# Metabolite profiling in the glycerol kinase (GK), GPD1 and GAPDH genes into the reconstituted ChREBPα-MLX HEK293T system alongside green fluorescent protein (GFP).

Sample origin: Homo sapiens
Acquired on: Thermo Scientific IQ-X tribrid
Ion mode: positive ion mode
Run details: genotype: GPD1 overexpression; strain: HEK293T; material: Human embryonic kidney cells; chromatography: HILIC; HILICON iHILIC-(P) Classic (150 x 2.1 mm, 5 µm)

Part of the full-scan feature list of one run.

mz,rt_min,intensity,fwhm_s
274.936,15.01,8.9e4,20
274.897,15.01,8.0e4,15
157.084,15.01,5.4e4,20
816.787,15.01,5.2e4,8
925.755,15.01,4.2e4,9
914.764,15.01,4.1e4,6
966.715,15.01,3.9e4,8
860.751,15.01,3.8e4,6
886.684,15.01,3.6e4,14
608.778,15.04,3.9e5,9
128.958,15.04,3.5e5,17
674.750,15.04,3.4e5,9
546.804,15.04,3.2e5,9
652.768,15.04,2.9e5,9
630.786,15.04,2.5e5,9
128.961,15.04,1.9e5,18
736.751,15.04,1.9e5,9
128.949,15.04,1.9e5,14
692.787,15.04,1.9e5,8
714.769,15.04,1.8e5,9
104.992,15.04,1.6e5,20
820.733,15.04,1.6e5,9
780.715,15.04,1.5e5,9
798.751,15.04,1.3e5,9
758.733,15.04,1.1e5,11
842.714,15.04,9.6e4,11
714.742,15.04,9.1e4,8
838.769,15.04,8.6e4,8
922.751,15.04,8.1e4,8
128.962,15.04,8.1e4,9
136.048,15.04,7.9e4,18
948.680,15.04,7.5e4,8
776.769,15.04,7.3e4,8
732.805,15.04,7.0e4,9
970.663,15.04,7.0e4,11
754.787,15.04,6.9e4,9
944.733,15.04,6.2e4,8
926.697,15.04,5.5e4,8
900.769,15.04,5.4e4,8
128.965,15.04,5.2e4,11
610.778,15.04,5.1e4,8
864.699,15.04,5.0e4,12
984.751,15.04,4.3e4,8
418.858,15.06,3.8e5,9
440.839,15.06,3.6e5,9
524.822,15.06,2.6e5,9
330.878,15.06,2.4e5,11
502.840,15.06,2.4e5,9
690.724,15.06,2.2e5,8
608.805,15.06,2.0e5,9
646.760,15.06,1.8e5,8
480.858,15.06,1.8e5,9
670.805,15.06,1.7e5,8
436.842,15.06,1.7e5,11
586.822,15.06,1.5e5,9
752.725,15.06,1.4e5,8
542.858,15.06,1.2e5,9
564.840,15.06,1.1e5,9
796.690,15.06,1.1e5,8
836.707,15.06,1.1e5,8
648.823,15.06,9.8e4,9
814.725,15.06,9.0e4,8
858.689,15.06,7.3e4,8
938.726,15.06,6.6e4,8
332.896,15.06,6.6e4,9
730.715,15.06,5.6e4,8
770.761,15.06,5.2e4,8
960.707,15.06,5.2e4,6
266.923,15.06,4.8e4,11
854.743,15.06,4.7e4,8
986.638,15.06,4.6e4,9
792.743,15.06,4.6e4,8
964.655,15.06,4.0e4,8
832.761,15.06,3.9e4,11
692.724,15.06,3.6e4,6
518.788,15.09,5.7e5,9
584.760,15.09,5.6e5,8
312.893,15.09,3.4e5,11
268.903,15.09,2.4e5,11
624.752,15.09,2.3e5,8
562.778,15.09,2.1e5,9
668.742,15.09,2.0e5,8
730.743,15.09,1.7e5,8
540.796,15.09,1.5e5,9
624.779,15.09,1.5e5,8
706.699,15.09,1.5e5,8
686.779,15.09,1.3e5,9
144.922,15.09,1.3e5,8
708.760,15.09,1.2e5,8
602.796,15.09,1.0e5,9
768.699,15.09,9.7e4,8
520.787,15.09,8.2e4,9
774.707,15.09,7.7e4,8
812.663,15.09,7.7e4,8
852.681,15.09,7.5e4,8
452.816,15.09,7.0e4,8
664.796,15.09,6.8e4,11
144.919,15.09,6.0e4,11
226.911,15.09,5.7e4,12
287.245,15.09,5.2e4,14
